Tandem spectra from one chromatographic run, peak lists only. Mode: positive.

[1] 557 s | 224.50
59.0499:18 73.0657:100 77.0397:10 91.0550:11 118.0668:11 130.0685:10 131.1084:44 141.0033:12 145.1044:10 149.0253:50 159.0706:16 160.0767:11 165.0544:16 170.0601:19 179.0738:10 187.1055:10 188.0702:10 193.0863:11 201.0487:10 203.1429:10 205.1595:44 206.1630:12 207.1612:51 216.0780:9 217.1067:12 219.0592:17 219.1763:10 220.1840:16

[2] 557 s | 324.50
89.0601:18 103.0209:34 133.0849:39 139.0764:19 145.0664:18 147.0468:84 152.0692:19 161.0897:23 186.0907:16 191.0697:20 197.9267:19 212.0980:21 227.1204:26 235.1048:19 239.0777:20 240.0887:17 241.0996:37 255.1134:65 256.0951:51 279.1181:20 283.1071:31 286.1169:17 301.1203:100 302.1039:46 303.1078:19 317.1080:34 318.1276:23 321.1448:23

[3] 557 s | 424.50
89.0587:91 133.0852:100 149.0232:23 177.1120:78 194.0312:23 199.1264:19 207.0356:26 221.0857:28 221.1354:53 265.1659:23 295.1077:29 299.1387:32 303.1711:20 341.0149:24 384.2341:20 392.7533:25 393.2519:20 399.2560:27 403.2042:20 405.1812:20 406.2509:49 409.1841:31 414.7114:21 414.7630:76 415.2613:49 416.2540:44 419.2235:25 420.2676:26

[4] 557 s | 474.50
133.0881:23 147.0666:22 207.0326:31 221.0873:43 295.1113:40 341.0181:82 342.0169:27 369.1293:25 429.0877:53 430.0922:25 431.0953:23 443.2863:30 445.1215:100 446.1233:46 447.1207:34 451.2105:35 453.2096:37 454.2299:32 457.2714:22 459.1724:24 459.2950:22 460.2808:24 461.3115:24 465.2835:36 466.3050:38 466.8091:27 467.2326:19 472.2729:22

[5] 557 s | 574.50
89.0576:22 133.0818:41 147.0478:25 191.0733:19 322.2130:19 364.7412:20 546.3177:23 553.3143:35 554.2247:20 554.3245:25 555.2802:27 560.3536:25 561.4036:22 562.3383:57 563.4256:53 563.8348:20 564.3550:61 565.3519:30 567.3094:52 567.8250:19 569.2990:100 570.2992:25 570.3645:63 570.6972:90 571.0293:28 571.2504:62 571.3727:29 572.3670:41

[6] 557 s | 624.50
147.0464:68 355.0681:79 585.3274:71 586.3387:49 597.8607:36 598.3762:44 606.3680:75 607.3792:99 607.7252:46 608.0546:47 608.3792:75 609.3903:34 610.1825:96 611.1842:87 612.1818:85 613.3945:70 613.7256:43 614.0615:37 614.4009:34 615.2812:69 615.4421:49 616.4127:64 617.4706:73 619.4821:100 620.3741:39 621.3894:33 622.3960:53 622.6474:35

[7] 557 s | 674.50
120.0804:46 147.0475:26 177.0871:100 191.0737:12 235.1062:27 240.1342:11 268.1286:12 324.1548:44 382.1725:22 497.1977:30 498.1960:14 594.2183:11 611.2429:31 612.2342:17 629.3566:30 645.7481:12 650.4110:14 654.2609:38 654.7628:32 655.2609:18 657.2803:14 659.3077:46 660.3063:19 661.3029:15

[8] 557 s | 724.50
120.0823:25 147.0483:13 177.0886:73 235.1066:18 324.1580:37 497.2022:17 611.2507:17 654.2675:20 654.7676:19 655.2632:13 673.3829:21 690.2830:14 698.7908:59 699.2881:76 699.7914:45 700.2924:25 700.7897:14 703.3372:100 704.3423:37 705.3419:18 709.7798:27 710.2820:28 710.7800:12 717.7684:38 718.2689:35 718.7734:30 720.7724:19 721.2740:20

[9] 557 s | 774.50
738.7224:25 743.9686:44 744.4656:45 750.3678:26 752.9767:73 753.4777:85 753.9797:31 754.4743:33 755.4752:47 755.8063:48 756.1530:48 756.2180:30 759.2299:33 761.3716:31 761.4804:100 761.8143:71 762.1488:55 762.4709:29 763.4226:30 765.4433:37 765.7308:45 765.9842:56 766.2307:62 766.4766:66 766.7250:37 767.2170:27 767.4595:43 768.4630:34

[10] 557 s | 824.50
792.4973:13 792.8352:16 793.1760:10 793.4954:11 798.5061:23 798.8420:29 799.1799:18 799.5072:27 800.0148:17 800.5095:17 805.4202:100 806.4247:47 807.4254:27 808.5132:45 809.0191:34 809.5128:22 811.4946:22 812.4850:11 814.5023:12 817.5110:12 818.4941:12 819.5062:11 820.5078:15 821.2670:11 821.5126:20 821.7654:15 822.0192:11 822.3292:17

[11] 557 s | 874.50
836.1903:26 849.5209:27 850.4512:78 851.4448:95 853.2747:25 853.5307:37 854.0200:26 855.0377:33 855.5380:54 856.5226:31 860.0313:23 860.5206:50 861.5098:23 863.5192:40 864.0397:86 864.5467:74 865.0474:35 865.5417:22 866.3520:50 866.5374:66 866.8835:57 867.2192:57 867.5486:38 868.5166:31 870.3019:29 870.5471:24 872.5478:85 872.8834:100

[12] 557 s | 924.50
900.5553:26 903.5629:47 903.9064:58 904.2400:46 904.5687:55 905.0585:22 905.3192:20 905.5549:36 908.5615:28 908.8169:33 909.0605:41 909.3124:20 909.5731:89 909.9104:98 910.2469:100 910.5715:85 910.9141:30 911.0787:22 911.5798:32 912.5539:27 914.5610:23 915.5719:30 917.5702:23 919.5783:50 920.0848:42 920.5859:44 921.5784:25 922.5663:29

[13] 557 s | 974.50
940.9280:29 946.5947:54 946.9252:71 947.2646:100 947.6026:57 948.2524:29 950.5641:37 951.5778:35 952.6070:31 953.3221:28 953.5718:29 957.5732:34 959.5947:51 959.9299:41 960.5933:37 963.5900:34 964.0936:38 964.3456:38 964.6050:49 964.8453:31 965.0866:35 966.6015:34 966.9196:35 967.5934:37 971.3708:32 971.6000:45 972.3569:39 972.6006:48

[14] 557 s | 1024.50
983.9568:78 984.2906:80 984.6174:54 1001.6016:50 1002.6005:56 1003.5975:57 1004.5983:47 1005.0981:62 1005.5942:98 1006.0871:59 1006.5999:67 1011.2675:48 1011.5970:49 1011.9551:45 1012.8761:49 1013.1005:46 1013.5723:50 1014.0765:43 1014.6169:67 1014.9729:82 1015.6388:44 1016.6228:48 1018.5957:56 1020.6376:75 1020.9719:80 1021.3071:100 1021.6441:99 1022.3069:47

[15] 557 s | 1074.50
740.2843:18 1048.9469:15 1052.6366:19 1053.1396:21 1053.6334:26 1053.9780:20 1054.6154:16 1055.5537:100 1056.3895:19 1056.5596:81 1057.3846:19 1057.5588:16 1057.6508:25 1057.9886:20 1058.3248:15 1058.6549:30 1059.0115:21 1059.2697:18 1059.5162:18 1060.6206:25 1061.1238:31 1061.6327:33 1062.6401:23 1063.3209:18 1063.9766:18 1068.6227:21 1069.1122:17 1070.6306:16

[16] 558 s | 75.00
51.0225:4 53.0011:14 53.0384:11 56.0470:4 57.0601:7 58.0286:4 58.0644:5 59.0491:100 60.0454:6 60.0798:7 61.0377:27 65.0376:5 69.0438:19 70.0652:3 72.0787:4 73.0633:10

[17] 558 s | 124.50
55.0539:9 58.0646:53 59.0486:16 59.0718:19 65.0375:18 69.0683:6 70.0648:22 72.0802:15 73.0635:34 77.0382:8 79.0537:10 81.0667:7 84.0428:5 84.0785:5 91.0531:9 93.0640:8 107.0784:6 109.0137:7 109.0509:8 110.0566:6 114.0633:8 114.0900:11 116.0705:8 117.0752:9 118.0842:100 119.0868:19 121.0261:15 122.0992:12

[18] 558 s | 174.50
65.0399:19 67.0554:18 70.0660:20 84.0805:17 91.0540:27 93.0683:18 105.0340:18 109.0682:17 115.0588:21 116.0609:28 120.0802:21 125.0943:17 127.0527:17 130.0710:23 131.0843:16 133.0658:17 135.0461:73 135.1001:29 149.0228:76 152.0707:19 157.0987:33 158.0919:23 159.0922:37 162.1146:100 163.0396:40 163.1264:40 170.0936:30 171.1502:17

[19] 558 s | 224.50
59.0494:14 73.0657:100 77.0393:8 91.0550:11 115.0544:10 118.0661:8 121.0285:6 131.1087:34 141.0086:10 149.0250:23 150.0283:7 159.0666:13 161.0992:6 165.0579:9 170.0622:31 175.1278:7 177.1318:8 188.0737:8 193.0840:8 201.0522:6 205.1607:27 207.1617:38 208.1682:7 217.1075:9 219.0600:14 220.0674:7 220.1828:11 222.1141:7

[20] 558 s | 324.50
89.0579:20 98.9809:20 103.0193:44 133.0841:23 147.0467:65 161.0924:31 180.1003:24 191.0748:20 197.9272:33 198.0816:25 199.1229:21 200.1013:25 209.1083:21 213.0940:29 215.1177:35 227.0738:23 227.1204:35 241.0964:48 242.0929:26 255.1115:86 256.0984:65 283.1040:78 284.1033:30 301.1180:100 302.1041:75 311.1374:26 313.1513:33 321.1391:28

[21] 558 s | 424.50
73.0464:18 89.0595:66 133.0870:100 147.0681:18 177.1115:68 185.1206:17 194.0322:20 207.0371:22 221.0864:25 221.1398:35 265.1621:17 295.1054:37 299.1479:30 303.1789:28 341.0137:18 384.2395:31 385.1507:18 392.7518:24 403.2334:17 406.2447:45 406.7540:19 409.1772:23 409.2627:20 410.7632:18 414.7633:56 415.2584:35 416.2507:25 419.2212:21

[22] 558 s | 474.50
133.0872:28 147.0658:53 207.0350:39 221.0872:44 281.0533:22 295.1051:30 341.0222:100 342.0204:35 369.1288:30 370.1279:28 429.0916:67 430.0853:28 431.0911:19 443.2912:23 445.1167:87 446.1199:41 447.1279:30 453.2206:39 458.2899:26 459.1687:35 460.3208:28 461.2949:22 462.1490:28 463.2166:23 465.2633:19 466.3002:27 467.2312:21 467.3070:19

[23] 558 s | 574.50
133.0843:18 147.0476:17 177.1113:16 527.3097:16 541.3027:22 545.3087:20 547.3202:16 550.3125:17 553.2321:23 553.3142:26 554.3223:16 556.3199:20 559.3547:19 561.3990:22 562.3414:61 563.4217:30 564.3598:58 567.3177:27 567.8283:25 569.2903:100 570.2850:18 570.3623:55 570.6989:35 571.2766:43 571.3646:16 572.2680:23 572.3792:24

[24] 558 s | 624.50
133.0828:30 147.0456:46 355.0661:68 585.3228:53 598.3661:36 605.3607:34 606.3673:56 607.3841:78 607.7220:40 608.0508:30 608.3910:43 610.1790:100 611.1839:50 612.1848:44 613.3904:73 613.7286:44 614.0649:27 614.3976:28 615.2742:65 615.4423:40 616.4062:33 617.2902:28 617.4603:66 619.4839:59 619.7404:31 620.3853:28 622.3913:36 622.6484:29

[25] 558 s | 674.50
120.0820:47 147.0487:19 177.0883:100 178.0898:16 235.1073:26 240.1355:12 268.1318:11 324.1575:47 325.1584:11 382.1754:16 497.2020:30 498.1961:13 528.2445:11 611.2456:29 612.2371:17 629.3612:24 645.7512:13 650.4103:13 654.2628:36 654.7628:32 655.2644:17 657.2896:15 659.3091:42 660.3124:13 661.2972:12

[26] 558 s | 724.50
120.0817:23 147.0486:13 177.0881:68 235.1063:15 324.1572:34 497.2025:13 611.2485:13 654.2656:16 654.7652:19 673.3851:18 690.2806:13 698.7899:62 699.2892:96 699.7889:50 700.2888:24 700.7875:14 703.3363:100 704.3367:35 705.3345:22 709.7789:32 710.2791:26 710.7804:16 717.7707:37 718.2684:39 718.7742:28 719.2693:14 720.7765:22 721.2722:24

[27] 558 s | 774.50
743.9747:38 744.4779:45 750.3639:33 752.9818:74 753.4766:77 755.4695:51 755.8130:44 756.1536:36 756.4871:30 758.7267:37 759.2260:44 761.2326:32 761.4033:39 761.4848:100 761.8205:71 762.1520:66 762.4866:50 764.4716:29 765.4512:34 765.7351:41 765.9840:68 766.2369:75 766.4884:49 766.7321:35 767.2098:38 767.4629:55 768.4731:43 769.4800:33

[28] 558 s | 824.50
798.5057:17 798.8427:20 799.1759:13 799.5077:23 800.0133:13 800.5099:16 803.5012:10 805.4241:100 806.4243:46 807.4258:25 808.5152:40 809.0116:28 809.5131:19 811.4946:26 812.5032:11 813.4966:11 814.5122:10 816.5084:18 817.2665:11 817.5209:11 818.5051:11 819.5008:12 820.5209:12 821.2706:14 821.5176:19 821.7624:23 822.0198:11 822.3436:13

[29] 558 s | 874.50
835.5287:30 835.8555:39 836.1831:39 848.5117:26 850.4419:44 851.4500:65 853.2762:29 853.5302:40 855.0334:32 855.5323:47 856.5330:28 857.3026:31 860.5232:39 862.5289:26 863.5278:35 864.0478:74 864.5510:77 865.0490:53 865.5367:28 866.0413:27 866.5431:52 866.8815:59 867.2155:62 867.5469:31 870.2936:33 872.2541:36 872.5490:100 872.8850:95

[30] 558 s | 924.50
901.5419:26 902.0175:25 903.5532:47 903.8987:68 904.2448:55 904.5693:54 904.8115:28 905.0649:33 905.5497:49 908.5638:26 908.8126:38 909.0689:39 909.3205:34 909.5754:100 909.9135:100 910.2512:82 910.5753:85 910.9103:33 911.0713:26 911.5797:30 912.5546:38 914.5665:36 918.5564:31 919.5740:60 920.0839:61 920.5859:25 921.5757:27 922.5663:35

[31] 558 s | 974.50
941.2626:35 946.5959:98 946.9327:100 947.2704:94 947.5934:67 950.5701:48 952.5897:47 954.2681:36 957.5615:45 958.0668:40 958.5586:45 959.2648:38 959.5874:54 960.5918:64 960.8532:39 961.0874:34 961.5822:43 963.5894:41 964.3388:60 964.5921:84 964.8441:46 966.5928:45 967.1068:33 969.5964:35 970.5856:44 971.5907:98 972.3604:34 972.5836:91

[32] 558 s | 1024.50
984.2789:58 997.9186:44 1001.6053:62 1002.8542:46 1003.5964:62 1005.0895:74 1005.5974:79 1006.0949:58 1006.2847:42 1006.5988:74 1009.5934:49 1011.2840:76 1011.6066:44 1011.9445:61 1012.6096:46 1013.0787:42 1013.5786:56 1014.9727:82 1015.6172:61 1016.2833:65 1016.5978:65 1019.6184:46 1020.6459:65 1020.9878:93 1021.3234:100 1021.6425:84 1021.9758:45 1022.6002:61

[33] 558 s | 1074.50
1045.4398:17 1050.6335:17 1052.6418:21 1052.9904:17 1053.1360:23 1053.6216:29 1053.9503:24 1054.1378:17 1054.2794:18 1055.5638:100 1056.3854:19 1056.5601:62 1057.5879:26 1057.9977:21 1058.3298:29 1058.6155:29 1059.0176:39 1059.2628:25 1059.5103:18 1060.6219:47 1061.1158:24 1061.6376:50 1063.6368:19 1064.2692:19 1068.6340:23 1069.1169:18 1069.6193:19 1070.6281:17

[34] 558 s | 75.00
53.0026:25 53.0384:7 54.0033:3 56.0537:4 59.0493:100 60.0443:9 60.0815:8 61.0387:19 69.0445:17 70.0463:5 70.0646:7 72.0484:6

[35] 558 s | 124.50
55.0571:7 56.0518:6 58.0661:67 59.0492:19 59.0729:21 61.0341:5 65.0400:9 69.0712:6 70.0669:12 71.0593:4 72.0824:5 73.0660:8 77.0402:6 79.0542:7 84.9606:5 91.0548:7 93.0362:5 100.0715:4 101.0586:4 103.0530:4 109.0113:7 109.0696:5 114.0680:7 114.0907:7 118.0885:100 119.0909:8 121.0295:7 122.0998:10

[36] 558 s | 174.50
55.0562:18 65.0389:18 70.0665:16 73.0663:24 77.0389:19 84.9609:17 91.0549:32 102.0929:19 105.0710:25 110.0705:18 120.0837:23 128.0594:18 133.0616:21 135.0427:65 136.0764:18 143.1182:22 149.0242:77 152.0677:42 153.0810:27 155.0827:16 157.0951:19 158.1016:16 159.0665:26 162.1133:100 163.0396:37 163.1149:19 164.1337:21 170.0964:28

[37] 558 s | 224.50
57.0692:8 59.0492:18 73.0647:100 91.0545:12 93.0715:12 115.0555:13 129.0676:10 130.0634:8 131.1054:50 133.1006:9 141.0049:12 149.0228:32 155.0734:9 159.0641:17 161.0979:8 165.0547:11 170.0592:32 173.0793:15 177.0509:13 179.0649:8 189.1458:8 205.1578:40 207.1571:46 208.1644:9 217.1071:15 219.0533:17 219.1700:9 220.1799:17

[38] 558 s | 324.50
103.0207:33 112.8949:19 120.0807:34 133.0854:32 143.0744:22 147.0468:77 153.0805:28 177.1111:34 180.1068:24 191.0727:23 197.9289:23 212.0986:20 227.1200:30 235.1077:21 241.0944:43 255.1163:100 256.1020:56 265.1716:28 283.1051:86 285.1077:20 301.1177:98 302.1081:81 303.1269:27 305.1898:27 307.1107:23 311.1281:20 317.1198:26 321.1383:39

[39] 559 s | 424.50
89.0601:55 133.0877:100 134.0910:17 155.0986:17 175.0989:17 177.1145:54 194.0295:15 199.1278:15 207.0361:22 221.0849:21 221.1364:38 295.1071:31 299.1366:18 303.1701:17 341.0290:16 384.2344:26 393.2529:29 405.1786:25 406.2487:43 406.7515:17 409.1958:15 411.2728:20 414.2704:16 414.7625:44 415.2680:34 416.2566:22 419.2348:18 420.2685:19

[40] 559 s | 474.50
133.0857:20 147.0637:37 207.0327:33 221.0867:46 281.0498:28 295.1038:32 341.0187:78 342.0166:41 343.0120:22 369.1196:32 429.0847:46 443.2796:18 445.1201:100 446.1210:34 447.1184:25 451.2024:17 453.2091:35 454.2466:18 457.2661:22 458.2865:29 459.1696:17 460.1681:21 460.3040:23 462.1475:16 463.1469:20 465.1848:35 465.2746:20 466.3054:26

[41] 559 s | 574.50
133.0871:24 147.0492:18 364.7444:20 533.3461:15 545.3106:24 546.3235:17 547.3397:18 551.3274:18 553.3200:34 554.3374:16 555.2817:19 559.3635:29 561.3795:37 562.3533:41 563.4318:23 564.3652:36 565.3583:17 567.3023:47 567.8373:17 568.3356:18 569.3005:100 570.3077:32 570.3632:49 570.7003:45 571.0358:25 571.2605:29 571.3670:20 572.3901:19

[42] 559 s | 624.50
120.0803:34 133.0868:26 147.0467:42 166.0865:40 355.0710:63 585.3371:25 589.3511:26 605.3603:31 606.3666:52 607.3874:65 607.7222:44 608.3833:43 609.3833:27 610.1837:100 611.1857:68 612.1848:44 613.1940:26 613.3773:85 613.7205:25 614.3898:29 615.2844:51 615.4464:32 616.4116:45 617.4722:71 619.4872:64 619.7502:49 620.2563:34 622.3964:39

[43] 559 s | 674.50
120.0819:40 147.0486:19 177.0884:100 178.0909:11 235.1081:22 240.1374:12 324.1590:48 382.1762:18 497.2017:26 498.1946:14 528.2482:14 611.2456:33 612.2382:17 629.3578:21 645.7564:13 650.4200:12 654.2678:33 654.7625:32 655.2646:22 657.2896:15 659.3112:34 660.3074:12

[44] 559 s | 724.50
120.0824:26 177.0887:79 178.0894:13 235.1076:15 324.1584:35 497.2041:16 611.2499:14 654.2697:17 654.7676:23 655.2684:15 673.3831:18 690.2850:13 698.7924:64 699.2889:100 699.7889:48 700.2911:30 700.7836:14 703.3369:84 704.3395:26 705.3401:18 709.7814:26 710.2780:30 710.7778:17 717.7693:31 718.2675:36 718.7729:29 720.7765:19 721.2718:20

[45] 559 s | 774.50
738.2215:36 743.9755:42 744.4759:31 752.9874:70 753.4778:71 753.9865:30 755.4783:48 755.7253:28 755.8122:39 756.1485:39 758.7180:29 759.2270:46 761.2291:49 761.3900:29 761.4841:100 761.7298:28 761.8185:63 761.9887:32 762.1548:75 762.4824:41 765.4556:44 765.7338:36 765.9845:61 766.2383:55 766.4845:57 766.7250:32 767.2203:29 767.4543:30

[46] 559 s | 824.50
792.4926:11 793.5002:12 798.5126:20 798.8418:27 799.1769:18 799.5131:28 800.0134:16 800.5171:17 803.4950:13 805.4208:100 806.4310:43 807.4264:15 808.5148:42 809.0173:34 809.5159:19 811.4937:21 813.4901:11 814.5068:13 816.5052:17 816.7665:12 817.5078:14 818.5035:12 820.5103:11 821.2687:17 821.5148:28 821.7699:15 822.0193:11 822.3403:22

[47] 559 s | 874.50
829.5295:26 835.5308:44 835.8671:51 836.2061:48 836.5327:24 838.5287:28 849.5295:37 850.4681:33 851.4482:51 853.5264:27 855.0402:28 855.5320:45 856.5392:24 857.3144:24 860.5245:26 861.5218:26 863.5342:27 864.0430:65 864.5462:73 865.0502:49 866.5482:47 866.8828:47 867.2186:45 867.5408:28 868.5323:24 869.5332:28 872.5498:100 872.8898:100

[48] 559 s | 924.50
902.0251:34 903.5754:54 903.9135:47 904.2451:49 904.5660:80 904.8148:26 905.0684:28 905.3105:47 905.5431:39 908.5660:37 908.8146:31 909.0701:43 909.3123:50 909.5793:88 909.9114:93 910.2441:100 910.5779:66 911.5663:61 912.5541:43 914.5539:47 915.2828:28 916.8696:29 917.5633:35 918.2927:27 919.5772:58 920.0876:69 921.5693:32 922.5577:30

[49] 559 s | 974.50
940.5895:38 941.2653:39 946.5914:59 946.9286:100 947.2673:94 947.6003:77 950.5790:66 952.2729:45 952.6018:40 953.5704:40 954.5912:34 956.5679:39 957.5558:57 958.5599:46 959.5895:58 960.0994:34 960.5849:66 961.8790:43 964.3378:61 964.5994:75 964.8380:44 967.3015:44 969.5829:40 970.3305:36 970.5800:42 971.3692:37 971.5907:55 972.5731:63

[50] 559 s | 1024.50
983.9520:30 984.2895:37 1000.6121:35 1001.6009:41 1001.8506:31 1002.6009:30 1003.6009:33 1003.9418:36 1004.2665:33 1005.0879:61 1005.5933:100 1006.0846:42 1006.5920:66 1007.6006:35 1011.5947:50 1011.9551:35 1013.0825:57 1014.5044:38 1014.9770:43 1015.6277:34 1016.5987:61 1016.9219:45 1018.6009:41 1020.6277:63 1020.9734:92 1021.3051:63 1021.6436:74 1022.9211:34

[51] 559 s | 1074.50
926.3477:21 1045.4249:18 1052.3186:20 1052.6229:22 1053.1355:27 1053.6384:33 1053.9556:23 1054.2904:26 1055.5596:100 1056.4131:23 1056.5544:55 1057.3436:24 1057.5513:24 1058.3386:30 1058.6439:30 1059.0227:20 1059.2654:23 1059.5194:20 1059.7809:24 1060.6307:35 1061.1221:39 1061.6353:35 1062.6412:23 1068.6171:29 1069.1216:24 1069.6188:24 1070.6416:19 1070.9904:18

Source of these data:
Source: Homo sapiens
Mass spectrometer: TripleTOF 5600+
Study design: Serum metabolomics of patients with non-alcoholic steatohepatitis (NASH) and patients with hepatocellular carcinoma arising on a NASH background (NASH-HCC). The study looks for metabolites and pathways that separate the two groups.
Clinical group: NASH without carcinoma
Method: SWATH positive mode
Material: serum
Data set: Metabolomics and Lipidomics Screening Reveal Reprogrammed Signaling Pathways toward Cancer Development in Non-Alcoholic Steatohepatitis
